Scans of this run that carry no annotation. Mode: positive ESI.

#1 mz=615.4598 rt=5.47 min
104.0782	47
149.1085	37
197.1152	38
211.1308	35
212.1331	31
251.0912	30
253.1821	79
255.1944	56
283.0946	36
299.1905	61
315.1872	30
317.1996	45
317.2377	153
318.2374	76
319.2140	1000
320.1674	31
320.2168	183
339.2782	30
375.2462	30
413.2426	30
613.3314	35
613.3957	100

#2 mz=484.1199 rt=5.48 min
140.0109	13
243.0869	13
277.0351	23
305.0332	247
306.0381	43
307.0449	12
323.0450	1000
324.0482	213
325.0524	30
341.0559	11
365.0566	44
383.0683	14
397.2641	14
481.2884	13
481.3952	10
482.3015	24

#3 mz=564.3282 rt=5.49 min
83.0553	24
86.0310	279
95.0561	61
97.0729	26
107.0589	23
109.0747	46
111.0919	33
121.0746	52
130.0270	24
135.0932	93
149.1085	27
165.1423	22
184.0531	49
247.2275	68
265.0679	47
265.2402	147
266.2429	29
323.0440	39
381.2920	1000
382.2960	321
383.2990	46
561.3937	37

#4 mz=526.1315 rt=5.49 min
145.0049	14
177.0349	33
184.0551	51
289.0294	29
291.0243	12
305.0333	74
306.0365	16
323.0449	1000
324.0473	180
325.0536	33
339.2807	60
340.2837	14
365.0572	458
366.0612	122
367.0623	15
383.0716	25
407.0698	13
425.0791	34

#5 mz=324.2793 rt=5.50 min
195.0817	73
196.0688	76
221.0410	200
249.0419	182
252.1229	905
266.1060	239
266.1362	100
267.0753	82
268.1149	146
277.0367	1000
278.0416	163
280.1614	85
281.0924	156
294.1365	271
295.0435	118
297.1212	138
305.0333	1000
306.0348	301
306.1385	427
307.0461	114
307.1414	113
308.1506	105

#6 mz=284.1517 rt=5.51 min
105.0439	13
165.0336	11
173.0745	16
201.0759	11
225.0853	12
226.0700	31
226.1072	407
227.0765	15
227.1102	62
240.1193	13
241.1328	31
242.1330	17
243.1211	17
252.0870	12
253.0885	28
254.1033	422
255.1071	70
268.1196	281
269.1270	394
270.1308	65
282.1384	16
284.1517	1000

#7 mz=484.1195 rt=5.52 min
140.0104	11
277.0363	29
305.0331	250
306.0379	43
323.0443	1000
324.0474	205
325.0518	30
341.0560	12
365.0573	43
383.0672	19
467.3503	18
481.2881	14
482.3070	20

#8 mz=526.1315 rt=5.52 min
184.0535	39
196.0105	33
204.9633	31
215.9578	36
221.1007	612
222.1046	67
236.0438	134
238.0434	40
246.9767	38
271.0143	37
289.0271	788
290.0307	98
291.0245	337
292.0262	29
305.0320	88
323.0447	1000
324.0472	197
325.0527	37
339.2805	49
365.0569	490
366.0599	109
425.0832	29

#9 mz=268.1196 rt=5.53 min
143.0625	29
166.0568	24
171.0598	406
172.0636	47
181.0814	63
189.0719	130
197.0770	31
199.0935	278
200.0971	36
212.0661	35
224.0540	58
225.0983	131
226.0706	22
227.0898	35
238.0707	125
240.1239	25
251.0798	27
252.0872	113
253.0950	193
254.0986	30
266.1038	69
268.1195	1000

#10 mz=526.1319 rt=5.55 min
130.0259	10
148.0381	22
184.0535	39
221.1015	12
289.0271	19
305.0347	89
306.0353	12
323.0446	1000
324.0479	196
325.0535	37
339.2783	47
340.2823	19
341.2940	10
365.0561	433
366.0606	106
367.0659	17
383.0676	24
407.0710	12
425.0787	37
426.0826	10

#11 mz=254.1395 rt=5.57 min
143.0623	25
155.0635	10
157.0788	14
165.0489	8
169.0806	15
170.0882	30
171.0601	40
172.0672	19
180.0730	8
183.0601	18
185.0768	16
185.1127	8
197.0780	15
198.0854	39
211.0820	26
212.0896	9
213.1103	34
224.0907	23
238.1073	668
239.1136	279
240.1173	38
254.1395	1000

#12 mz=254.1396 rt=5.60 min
141.0469	11
143.0631	40
155.0637	18
156.0718	13
157.0806	24
169.0812	18
170.0874	26
171.0611	45
172.0672	20
180.0740	17
183.0619	12
185.0767	21
197.0771	25
198.0844	43
199.0908	12
211.0829	23
213.1097	34
224.0910	32
238.1073	870
239.1136	316
240.1174	35
254.1397	1000

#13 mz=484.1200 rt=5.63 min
277.0345	22
305.0337	228
306.0373	45
323.0445	1000
324.0474	201
325.0554	20
341.0597	12
357.2316	11
365.0576	38
383.0717	15
397.2645	30
450.3129	34
451.3197	12
481.2906	28
481.3574	11
482.3026	30

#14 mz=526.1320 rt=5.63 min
154.9868	13
159.0706	17
184.0542	32
185.0573	14
265.0677	14
305.0323	77
306.0364	17
323.0447	1000
324.0477	200
325.0540	31
339.2784	62
340.2811	21
365.0571	492
366.0601	117
367.0656	24
383.0689	21
407.0660	20
425.0805	34
447.3179	19
465.3295	24
523.3445	15
524.3249	19

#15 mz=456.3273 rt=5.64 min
112.0493	65
114.0287	158
140.0112	69
140.0475	392
142.0267	591
144.0781	82
156.0805	108
168.0447	353
170.0601	104
172.0761	478
198.0564	107
200.0735	1000
201.0785	111
201.1100	83
202.0896	77
216.0686	72
265.2397	63
410.3202	96
424.2980	100
428.3291	194
438.3149	87
456.3279	182

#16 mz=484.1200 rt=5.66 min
140.0110	27
277.0379	27
305.0332	228
306.0385	40
307.0450	13
323.0448	1000
324.0479	207
325.0507	28
365.0577	35
383.0676	21
450.3167	21
481.2881	19
481.3557	21
482.3053	30
482.3690	15

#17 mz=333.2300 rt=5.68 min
67.0224	86
81.0403	94
93.0408	96
95.0572	139
105.0424	62
107.0581	67
109.0752	118
121.0749	55
123.0906	69
133.0760	46
145.0778	48
147.0945	56
149.0755	46
157.0776	47
169.0814	62
171.0585	56
185.1148	43
198.0876	98
213.1100	97
289.0975	44
316.1230	1000
317.1282	428

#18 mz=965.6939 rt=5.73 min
97.0371	29
257.1767	30
295.1949	36
297.2098	21
323.0447	28
371.2505	29
419.3252	62
420.3282	23
421.3408	58
425.0812	20
437.3354	79
438.3407	25
439.3513	53
447.3208	20
456.3280	22
465.3321	109
466.3347	41
481.2896	24
483.3434	1000
484.3469	346
485.3502	57
489.0768	27

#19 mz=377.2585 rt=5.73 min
95.0562	55
109.0123	61
111.0289	80
123.0298	63
157.0792	145
183.0981	63
195.0991	131
209.1144	194
223.1331	115
234.1249	56
235.1327	255
236.1366	75
249.1487	290
250.1563	259
251.1643	193
252.1713	60
317.2852	59
321.0283	65
327.2685	87
345.2806	132
375.2967	337
377.2583	1000

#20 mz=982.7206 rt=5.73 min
186.0569	153
337.2681	27
419.3258	26
421.3439	26
437.3374	44
438.3396	23
439.3501	26
452.3329	32
465.3325	82
469.3254	70
470.3441	285
471.3466	97
472.3499	25
483.3435	1000
484.3474	292
485.3484	64
500.3567	24
505.3247	93
531.0823	24
625.3520	28
629.3904	41
633.3046	35

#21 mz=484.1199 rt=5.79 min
133.0733	10
140.0117	18
243.0862	26
277.0363	19
301.0474	11
305.0331	183
306.0365	39
323.0446	1000
324.0480	214
325.0521	25
365.0568	48
366.0573	11
383.0706	18
397.2645	23
451.3479	23
481.2878	17
481.3184	18
481.3589	88
482.3098	23
482.3631	30

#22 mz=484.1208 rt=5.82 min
89.0305	14
133.0605	12
140.0106	12
140.0455	13
177.0901	10
225.0281	12
243.0863	54
277.0367	27
300.0521	10
305.0343	223
306.0367	38
323.0447	1000
324.0486	205
325.0529	23
365.0562	41
366.0597	16
373.2247	18
383.0675	20
481.2902	54
481.3597	38
482.3044	40

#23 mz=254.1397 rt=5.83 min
142.0542	10
143.0622	59
144.0671	9
155.0635	21
157.0801	20
169.0799	28
170.0887	110
171.0606	17
171.0916	16
185.1134	41
196.0609	10
197.0731	15
210.0755	12
211.0834	50
212.0886	49
223.0832	10
224.0905	58
238.1074	722
239.1136	289
240.1177	41
252.1238	29
254.1396	1000

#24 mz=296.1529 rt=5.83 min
95.0571	15
133.0771	17
199.0570	10
209.0792	23
211.0580	26
212.0649	10
227.0910	49
238.0707	13
251.0810	13
252.0878	38
253.0962	40
253.1321	42
254.1027	40
266.1047	128
267.1096	23
279.1160	9
280.1205	33
281.1287	329
282.1323	49
283.1334	12
294.1374	9
296.1528	1000

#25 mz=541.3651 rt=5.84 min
95.0567	46
102.0096	85
114.0112	52
123.0926	44
131.0397	102
132.0234	169
142.0632	56
149.0518	1000
150.0544	85
159.0374	57
184.0781	70
261.1120	218
263.2233	117
292.2522	171
317.2381	68
334.2643	513
335.2669	119
411.2977	471
412.3002	150
523.3543	451
524.3567	170
525.3550	51

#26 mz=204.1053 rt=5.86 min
69.0384	49
74.0289	37
84.9997	63
88.0086	56
90.0253	42
91.0251	40
98.0681	579
102.0264	101
116.0449	67
116.0802	35
144.0640	35
158.0955	1000
159.0998	99

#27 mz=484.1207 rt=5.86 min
135.0924	13
140.0108	14
202.0905	20
243.0869	38
277.0378	20
278.0413	12
305.0331	248
306.0363	60
307.0463	11
323.0454	1000
324.0487	229
325.0529	20
341.0578	21
357.2315	142
358.2339	39
365.0556	54
383.0662	19
481.3220	16
482.3126	20

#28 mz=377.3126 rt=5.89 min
107.0594	62
121.0761	60
142.0551	104
149.1102	98
155.0634	79
157.0795	1000
158.0821	128
159.0953	512
160.0981	78
171.0965	125
183.0961	62
197.1131	124
223.1296	66
237.1480	83
249.1490	84
250.1562	94
251.1646	113
252.1724	114
253.1792	65
321.0288	71
375.2983	115
377.3115	683

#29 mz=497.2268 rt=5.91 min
95.0567	25
123.0915	26
225.0737	119
226.0756	26
236.1331	45
251.0900	1000
252.0941	169
267.0856	121
268.0923	84
269.1033	38
291.0564	57
300.2775	21
321.0279	23
323.0443	25
337.2625	22
339.0413	21
351.0786	28
381.3062	31
406.3978	25
494.3204	40
495.3371	96
497.2223	60

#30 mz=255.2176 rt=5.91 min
81.0387	120
83.0552	458
91.0280	129
93.0419	392
95.0567	411
97.0376	158
97.0727	284
105.0427	267
107.0578	378
109.0746	153
121.0770	322
125.0701	202
135.0936	234
143.0612	166
149.1087	145
153.1061	177
171.0599	207
197.1133	131
211.0808	165
238.0671	145
238.1072	1000
239.1109	420

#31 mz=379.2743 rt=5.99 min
81.0398	102
121.0753	62
157.0803	122
209.1091	95
221.1083	65
232.0619	183
233.0650	65
236.1355	64
237.1518	65
240.1230	76
250.1528	174
251.1646	82
252.1694	130
293.0313	152
305.0364	98
321.0302	359
322.0332	199
323.0364	87
339.0384	107
377.2561	81
377.3039	73
379.2728	1000

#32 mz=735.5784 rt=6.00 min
144.0784	12
236.1342	81
377.2587	22
379.2744	1000
380.2776	274
381.2812	32
451.3130	50
452.3199	78
453.3282	57
454.3386	22
470.3434	102
471.3472	31
472.3589	95
473.3618	23
474.3739	30
480.3652	18
496.3605	23
498.3755	67
499.3794	25
599.5021	57
732.5798	381
733.5839	215

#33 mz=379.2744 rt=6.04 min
95.0569	45
157.0779	122
159.0949	34
169.0809	27
195.1007	28
197.1124	57
211.1289	28
235.1282	33
236.1334	37
250.1516	32
251.1605	63
252.1742	55
293.0332	69
305.0301	36
321.0299	202
321.2009	41
322.0321	49
339.2106	59
340.2140	34
376.3007	84
377.3036	96
379.2742	1000

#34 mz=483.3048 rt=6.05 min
124.0147	6
140.0471	13
142.0271	19
168.0438	12
172.0768	12
200.0743	43
277.0368	7
305.0330	66
306.0381	12
319.2429	7
323.0445	302
324.0474	49
325.0522	7
357.2316	329
358.2347	72
359.2424	6
365.0553	12
375.2397	7
452.3287	6
456.3622	5
481.3273	7
483.3041	1000

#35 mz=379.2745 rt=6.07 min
95.0569	94
116.0440	250
139.0249	67
156.0442	71
157.0805	108
159.0937	115
221.1153	102
252.1647	106
277.0338	130
293.0322	114
305.0359	244
306.0315	87
319.1762	82
320.0415	65
321.0285	1000
322.0369	182
323.0513	100
339.0400	95
340.2119	66
377.1784	78
377.3072	132
379.2736	622

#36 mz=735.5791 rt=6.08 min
144.0786	29
236.1343	209
237.1374	27
265.0718	19
379.2745	265
380.2782	66
452.3333	44
454.3485	35
470.3435	285
471.3468	99
472.3592	214
473.3622	54
474.3735	66
475.3794	20
480.3629	47
496.3625	62
497.3627	20
498.3749	176
499.3773	57
599.5032	197
732.5798	1000
733.5836	517

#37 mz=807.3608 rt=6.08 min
135.0180	247
151.0511	97
184.0551	176
207.9811	209
247.0803	653
248.0838	85
321.0332	76
325.2414	112
359.1386	704
360.1412	117
379.2740	520
380.2742	132
449.2961	123
451.3092	113
453.3284	1000
454.3311	207
471.1958	367
472.1945	91
583.2522	151
599.4968	76
695.3111	76
807.3604	392

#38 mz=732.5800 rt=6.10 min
144.0790	32
162.0911	14
236.1339	167
237.1373	21
452.3340	36
454.3494	30
470.3436	289
471.3470	67
472.3596	194
473.3636	50
474.3752	49
475.3784	15
478.3492	19
480.3654	46
481.3684	13
496.3597	60
497.3618	21
498.3758	168
499.3787	55
643.4897	16
730.5629	23
732.5793	1000

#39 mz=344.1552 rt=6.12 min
91.0254	30
171.0602	37
189.0716	16
197.0775	10
199.0935	57
200.0973	9
224.0536	14
237.0624	18
238.0703	71
239.0744	13
250.0719	10
251.0794	100
252.0861	34
253.0951	175
254.0987	33
264.0882	73
265.0909	13
266.1039	414
267.1070	80
301.1344	16
342.1391	83
344.1549	1000

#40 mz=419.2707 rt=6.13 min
81.0412	47
95.0586	53
98.9589	65
99.0167	39
109.0734	62
133.0783	44
134.0834	38
135.0944	62
149.1081	50
153.1083	44
154.9886	132
166.0274	47
187.0929	467
188.0996	121
229.1020	48
308.1519	40
321.1336	57
359.2754	46
362.0621	68
376.0708	43
417.2481	62
419.2711	1000

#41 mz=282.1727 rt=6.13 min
143.0625	6
169.0805	23
170.0872	9
171.0599	30
172.0656	8
185.0768	7
197.0775	53
198.0790	24
213.1105	22
224.0905	20
225.0969	9
238.1079	7
239.1162	7
240.1230	63
241.1266	9
252.1242	82
253.1271	17
266.1406	247
267.1477	273
268.1514	44
269.1546	5
282.1725	1000

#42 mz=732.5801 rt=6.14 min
144.0800	40
162.0914	15
236.1341	202
237.1370	18
452.3331	34
454.3485	40
468.3226	14
470.3432	242
471.3473	73
472.3589	303
473.3646	82
474.3726	85
475.3759	25
478.3488	34
480.3646	44
496.3597	79
497.3643	25
498.3756	175
499.3793	53
643.4871	15
730.5645	30
732.5786	1000

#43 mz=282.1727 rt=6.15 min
143.0626	7
169.0806	30
170.0873	12
171.0604	40
172.0652	10
185.0764	10
197.0778	86
198.0791	36
213.1095	23
224.0907	25
225.0970	14
238.1073	12
239.1157	15
240.1229	67
241.1256	10
251.1154	7
252.1235	119
253.1271	21
266.1403	365
267.1476	366
268.1516	55
282.1725	1000

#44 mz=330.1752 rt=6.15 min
91.0252	43
168.0737	8
183.0975	14
193.0857	7
196.0703	35
197.0790	19
198.0839	11
210.0728	10
211.0952	26
213.1099	8
222.0751	10
224.0905	18
225.1095	11
237.0986	58
238.1033	16
252.1237	483
253.1270	95
254.1308	10
314.1423	123
315.1503	68
316.1534	10
330.1753	1000

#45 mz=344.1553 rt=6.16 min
91.0248	45
111.0917	10
171.0594	39
189.0728	39
199.0939	64
224.0544	16
237.0596	32
238.0698	82
239.0729	20
243.0808	14
248.0933	16
251.0792	78
252.0878	39
253.0942	179
254.0976	22
264.0903	15
266.0521	10
266.1034	508
267.1062	87
301.1343	13
342.1347	33
344.1549	1000

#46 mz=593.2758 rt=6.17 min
119.0587	29
121.0748	34
124.0131	58
132.0777	61
189.1082	30
211.0959	183
265.0689	26
294.1707	29
310.2966	56
339.2768	30
351.0761	111
352.0785	49
393.0877	127
460.2227	38
493.2516	28
505.2212	28
533.2509	209
534.2622	128
591.2505	29
591.2923	33
591.3602	56
593.2766	1000

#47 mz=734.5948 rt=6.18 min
144.0780	31
162.0927	17
236.1338	188
237.1374	25
454.3474	44
455.3485	17
470.3441	116
471.3458	36
472.3595	339
473.3629	96
474.3745	155
475.3772	54
478.3488	25
480.3610	32
496.3614	92
497.3655	30
498.3743	147
499.3804	37
599.5018	59
731.5676	27
732.5781	568
734.5937	1000

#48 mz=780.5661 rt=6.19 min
86.0670	15
124.9742	13
184.0538	1000
185.0572	70
263.2221	13
415.2777	19
416.2802	11
599.5027	112
600.5036	30
693.5081	282
694.5102	133
695.5213	136
696.5254	46
706.5413	37
707.5364	17
708.5520	15
778.6196	10
780.5709	224

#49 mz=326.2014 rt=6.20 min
199.0935	38
227.0914	36
228.0973	8
243.0872	6
243.1216	8
252.1234	6
254.1042	8
268.1200	164
268.1567	103
269.1238	35
269.1580	14
270.1330	12
283.1445	123
283.1794	20
284.1500	35
285.1566	6
296.1536	101
297.1578	31
310.1688	55
311.1766	116
312.1802	24
326.2014	1000

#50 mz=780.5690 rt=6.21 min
86.0661	15
124.9739	14
184.0540	1000
185.0572	54
337.2634	14
393.2929	14
413.2608	11
415.2746	30
599.5038	89
600.5089	30
693.5073	434
694.5113	219
695.5211	170
696.5274	74
697.5282	12
706.5374	70
707.5430	39
708.5532	29
709.5536	11
721.5104	14
722.5182	11
780.5746	334

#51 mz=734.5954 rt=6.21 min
144.0794	24
236.1340	135
237.1368	17
454.3464	28
456.3621	25
470.3452	44
471.3449	18
472.3596	267
473.3622	71
474.3749	141
475.3795	46
478.3493	20
480.3675	25
496.3616	67
497.3657	22
498.3740	107
499.3790	31
599.5037	41
644.4890	16
731.5662	21
732.5799	257
734.5956	1000

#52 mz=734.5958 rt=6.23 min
144.0787	15
236.1334	148
237.1362	16
454.3469	40
456.3610	22
470.3442	36
472.3592	263
473.3645	81
474.3743	150
475.3777	40
478.3484	20
480.3633	35
496.3592	51
498.3763	123
499.3783	26
599.5016	36
644.4947	47
645.4978	18
731.5630	42
732.2224	13
732.5798	157
734.5955	1000

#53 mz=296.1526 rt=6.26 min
171.0601	87
181.0815	17
189.0723	33
197.0778	28
199.0938	159
200.0972	20
224.0536	17
238.0710	61
239.0757	15
251.0797	25
252.0871	43
253.0954	151
253.1321	37
254.1024	96
255.1054	13
266.1050	34
279.1128	29
280.1201	52
281.1280	250
282.1325	41
294.1367	69
296.1527	1000

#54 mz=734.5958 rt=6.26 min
144.0795	23
236.1345	129
259.2267	15
276.2545	25
454.3453	34
456.3603	23
470.3429	27
472.3605	263
473.3625	76
474.3742	137
475.3792	39
478.3491	15
480.3648	28
496.3600	59
497.3663	19
498.3758	105
499.3787	36
534.4827	14
599.5023	26
644.4944	15
732.5800	98
734.5955	1000

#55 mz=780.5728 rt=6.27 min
124.9749	16
184.0540	1000
185.0581	58
413.2612	15
415.2759	30
463.2798	21
599.5024	122
600.5092	30
693.5083	598
694.5122	282
695.5231	308
696.5242	127
697.5279	17
706.5397	97
707.5427	50
708.5543	42
709.5654	21
721.5048	16
723.5194	14
777.6046	13
778.6263	22
780.5749	427

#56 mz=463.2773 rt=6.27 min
131.0221	10
277.0391	7
305.0339	31
323.0447	72
324.0490	6
355.2156	383
356.2188	99
357.2209	11
365.0561	6
373.2250	10
461.2952	9
463.2769	1000

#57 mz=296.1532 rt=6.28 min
169.0807	158
171.0604	165
189.0716	63
197.0780	403
198.0819	107
199.0934	208
213.1101	70
238.0724	80
238.1075	801
239.1116	142
240.1213	73
252.0876	49
253.0954	190
253.1319	996
254.1027	133
254.1375	290
280.1211	76
280.1570	523
281.1290	302
281.1631	271
282.1313	57
296.1531	1000

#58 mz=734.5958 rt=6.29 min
144.0783	19
236.1341	114
451.3130	23
454.3488	32
456.3636	21
470.3446	25
472.3599	246
473.3632	71
474.3744	121
475.3764	25
480.3637	31
496.3604	30
497.3636	16
498.3752	102
499.3805	35
552.4968	15
643.4948	18
644.4959	74
645.4965	22
731.5648	46
732.5789	72
734.5955	1000

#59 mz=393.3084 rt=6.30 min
81.0401	219
143.0613	179
145.0785	178
157.0787	422
173.0775	199
183.0979	167
185.1128	164
195.0988	198
209.1162	289
213.1450	230
235.1331	250
249.1500	236
250.1542	182
251.1624	242
268.1678	172
321.0521	1000
322.0429	229
334.0587	289
337.0450	237
352.0732	249
375.2935	354
393.3090	237

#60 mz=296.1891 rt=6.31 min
143.0622	7
169.0806	40
170.0856	9
171.0606	15
172.0675	7
197.0780	115
198.0822	29
213.1106	16
238.1076	187
239.1118	35
240.1223	20
252.1235	27
253.1321	218
254.1376	69
255.1418	8
266.1404	29
267.1484	63
268.1523	11
280.1573	144
281.1635	81
282.1679	12
296.1892	1000

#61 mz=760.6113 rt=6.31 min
144.0792	28
236.1342	157
237.1378	20
478.3490	25
479.3500	12
480.3642	106
481.3678	34
496.3604	154
497.3616	44
498.3760	528
499.3789	170
500.3831	30
599.5032	14
669.5085	46
670.5119	173
671.5166	51
672.5179	11
683.5441	30
756.5785	12
757.5808	138
758.5945	595
760.6110	1000

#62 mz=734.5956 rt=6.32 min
236.1341	135
258.2292	19
276.2561	24
294.2679	25
451.3145	44
454.3481	45
456.3636	18
470.3444	19
472.3591	298
473.3623	83
474.3745	121
475.3778	35
480.3644	37
496.3601	36
498.3755	137
499.3799	40
534.4865	22
552.4965	37
644.4948	69
731.5644	38
732.5765	51
734.5954	1000

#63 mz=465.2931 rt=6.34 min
131.0221	21
305.0334	9
323.0446	14
357.2312	202
358.2346	45
359.2378	6
465.2927	1000

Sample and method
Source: Boletopsis grisea group
Instrument: impact HD
Material: mushroom fruiting body tissue
Extract: methanol
Setting: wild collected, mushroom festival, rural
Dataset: Mount Pisgah Mushrooms 2019 Samples
